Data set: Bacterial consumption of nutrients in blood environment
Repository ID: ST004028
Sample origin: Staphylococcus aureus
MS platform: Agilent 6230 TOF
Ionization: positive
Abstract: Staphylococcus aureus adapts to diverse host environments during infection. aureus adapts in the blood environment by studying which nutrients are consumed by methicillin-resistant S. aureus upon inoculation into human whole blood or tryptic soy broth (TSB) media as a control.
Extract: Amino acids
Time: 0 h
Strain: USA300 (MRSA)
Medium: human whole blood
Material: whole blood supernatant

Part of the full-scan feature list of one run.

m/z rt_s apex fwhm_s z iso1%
422.306 66 4.1e6 9 1 26
436.322 66 2.2e6 9 1 29
751.514 66 8.7e5 8 1 47
286.148 66 4.1e5 9 - -
408.292 66 2.3e5 8 1 31
407.304 66 8.0e4 7 - -
398.246 67 3.8e6 10 1 25
773.497 67 2.1e6 7 1 51
768.540 67 5.0e5 5 1 49
449.355 67 1.8e5 11 - -
421.323 67 1.7e5 10 - -
789.472 67 1.7e5 7 1 48
139.112 67 1.5e5 4 1 12
267.179 67 1.1e5 7 - -
223.080 67 8.9e4 3 - -
202.146 67 7.3e4 6 - -
197.156 67 5.8e4 9 - -
179.101 67 4.9e4 12 - -
505.416 68 4.2e6 7 1 32
393.292 68 3.8e6 11 1 28
414.223 68 2.6e5 4 - -
369.356 68 1.6e5 13 1 30
497.352 68 1.0e5 4 - -
228.199 68 9.0e4 12 - -
419.306 68 6.7e4 5 - -
387.188 69 8.0e4 5 1 30
425.146 69 7.1e4 5 - -
404.211 70 3.4e5 5 - -
353.229 70 2.9e5 13 - -
584.267 70 2.3e5 6 - -
357.282 70 7.1e4 7 - -
317.139 71 4.1e5 5 1 16
450.327 71 3.6e5 4 1 30
593.337 71 3.3e5 5 1 38
595.352 71 3.0e5 5 1 39
432.313 71 1.2e5 9 - -
353.128 71 6.9e4 22 - -
322.083 71 5.1e4 7 - -
79.990 72 3.4e5 17 - -
339.122 72 2.0e5 7 - -
121.016 72 8.5e4 14 - -
371.244 72 8.3e4 6 1 27
355.103 72 6.4e4 7 - -
415.300 72 6.2e4 5 - -
105.042 73 2.8e6 13 1 6
122.058 73 2.5e6 13 1 7
64.016 73 1.6e6 14 1 3
81.031 73 9.4e5 14 1 4
139.074 73 5.4e5 13 1 8
163.086 73 4.6e5 13 - -
146.070 73 3.3e5 14 - -
295.291 73 3.2e5 4 - -
102.124 73 2.0e5 7 - -
471.110 73 1.2e5 13 - -
297.288 73 1.1e5 4 - -
415.047 73 9.6e4 14 1 20
138.036 73 9.6e4 16 - -
194.121 73 7.8e4 33 - -
473.110 73 7.7e4 14 1 25
271.191 73 7.6e4 4 - -
329.235 73 6.6e4 9 - -
122.092 74 1.1e6 18 1 9
516.248 74 3.2e5 4 1 42
178.125 74 1.0e5 15 - -
186.062 74 8.0e4 13 - -
97.005 75 2.0e5 16 - -
371.147 75 1.5e5 9 - -
792.606 75 9.9e4 20 1 58
472.309 75 9.5e4 9 - -
173.084 75 7.0e4 11 - -
440.134 76 3.7e5 8 1 19
418.151 76 3.6e5 8 1 19
152.072 76 2.1e5 9 1 10
456.108 76 1.1e5 9 - -
378.198 76 7.7e4 7 1 26
857.271 76 5.3e4 3 - -
648.281 77 6.9e4 7 - -
175.110 77 6.7e4 4 - -
399.134 77 4.9e4 9 - -
287.105 78 6.9e5 5 1 16
265.122 78 6.3e5 9 1 15
303.080 78 2.0e5 5 - -
394.280 78 1.4e5 7 - -
328.127 78 1.1e5 7 - -
551.217 78 1.1e5 3 - -
447.361 78 7.3e4 6 - -
592.265 78 6.6e4 5 - -
472.154 78 6.2e4 7 - -
467.180 79 3.0e5 7 1 23
445.197 79 1.4e5 8 1 23
220.121 79 9.1e4 9 1 17
537.398 79 7.7e4 17 - -
483.156 79 7.6e4 8 1 27
345.138 80 1.1e5 7 - -
243.138 81 2.0e5 7 - -
301.180 81 1.1e5 6 - -
192.036 81 8.9e4 8 - -
366.065 81 8.1e4 6 - -
350.091 81 8.0e4 9 - -
284.164 81 6.9e4 6 - -
342.207 81 5.7e4 7 - -
130.051 82 2.9e6 7 1 6
188.095 82 1.5e6 8 1 10
171.078 82 7.0e5 8 - -
84.045 82 1.2e5 8 - -
190.109 82 1.1e5 17 - -
769.353 82 7.1e4 6 1 57
176.096 82 6.1e4 5 - -
523.209 82 6.1e4 7 1 27
364.190 82 5.6e4 6 1 27
645.324 82 5.4e4 5 1 37
261.124 83 1.1e5 6 - -
229.120 84 2.3e5 7 1 13
287.159 84 1.4e5 5 1 19
270.149 84 7.3e4 5 - -
85.082 85 5.6e4 37 - -
132.065 87 1.1e5 15 - -
409.189 87 7.9e4 19 - -
537.538 87 5.2e4 13 1 39
84.081 88 7.2e5 27 - -
111.117 89 7.3e5 9 1 9
195.091 89 2.2e5 6 1 12
187.171 89 1.0e5 13 - -
158.155 89 8.4e4 24 - -
181.078 89 6.2e4 5 - -
259.098 89 5.8e4 11 - -
170.155 90 2.0e5 13 - -
69.070 90 1.0e5 13 - -
588.457 90 6.0e4 34 - -
245.131 91 9.9e4 15 - -
123.092 91 6.8e4 13 - -
440.215 91 6.4e4 10 1 36
605.145 91 5.2e4 11 - -
176.097 91 5.0e4 4 - -
211.147 92 2.0e5 15 1 16
368.429 92 7.9e4 5 1 30
411.050 92 7.8e4 6 1 30
426.362 93 5.6e5 5 1 27
428.375 93 1.3e5 4 - -
448.344 93 9.5e4 5 1 31
131.105 93 8.2e4 27 - -
261.128 93 7.9e4 6 - -
354.230 93 6.7e4 15 - -
273.171 93 6.4e4 7 - -
130.159 94 1.6e7 16 1 10
367.242 94 9.0e5 14 1 26
171.187 94 8.6e5 14 1 12
424.347 94 3.4e5 5 1 28
188.202 94 3.1e5 15 1 14
400.347 94 2.7e5 5 1 26
328.289 94 1.5e5 7 1 23
272.262 94 8.1e4 10 1 21
549.082 94 7.6e4 8 1 22
202.219 94 7.4e4 9 1 14
286.277 94 6.5e4 9 - -
295.291 95 7.7e5 8 1 19
186.223 95 2.0e5 14 1 13
287.164 95 6.6e4 6 - -
135.104 95 6.6e4 25 - -
214.255 95 5.5e4 11 1 16
57.070 95 5.3e4 32 - -
75.044 96 3.7e5 28 - -
129.102 96 2.6e5 13 - -
160.134 96 2.5e5 27 - -
147.104 96 1.9e5 27 - -
133.119 96 1.1e5 25 - -
73.065 96 1.0e5 27 - -
201.093 96 7.2e4 4 - -
59.050 97 1.4e7 28 - -
117.091 97 8.2e6 28 - -
100.076 97 2.3e6 28 - -
119.107 97 1.7e6 25 1 11
102.092 97 9.5e5 26 1 7
105.089 97 8.5e5 34 - -
88.076 97 7.7e5 27 - -
143.118 97 2.6e5 28 1 12
133.087 97 2.4e5 28 - -
89.062 97 2.2e5 27 - -
146.117 97 1.8e5 40 - -
75.077 97 1.4e5 4 - -
83.060 97 1.1e5 23 - -
107.106 97 1.0e5 26 - -
148.129 97 1.0e5 26 - -
116.105 97 7.7e4 28 - -
132.100 97 7.2e4 33 - -
538.342 97 5.6e4 17 1 36
197.131 98 3.4e5 6 1 13
239.227 98 1.5e5 10 1 15
121.119 98 1.5e5 38 - -
114.091 98 1.3e5 12 - -
74.060 98 1.2e5 11 - -
106.089 98 9.8e4 34 - -
255.173 98 7.8e4 6 1 23
116.070 98 7.0e4 35 - -
162.148 98 6.6e4 27 - -
238.158 98 5.8e4 6 - -
104.072 98 5.8e4 7 - -
55.029 98 5.4e4 27 - -
383.150 99 2.0e5 19 1 25
60.045 100 6.2e6 22 - -
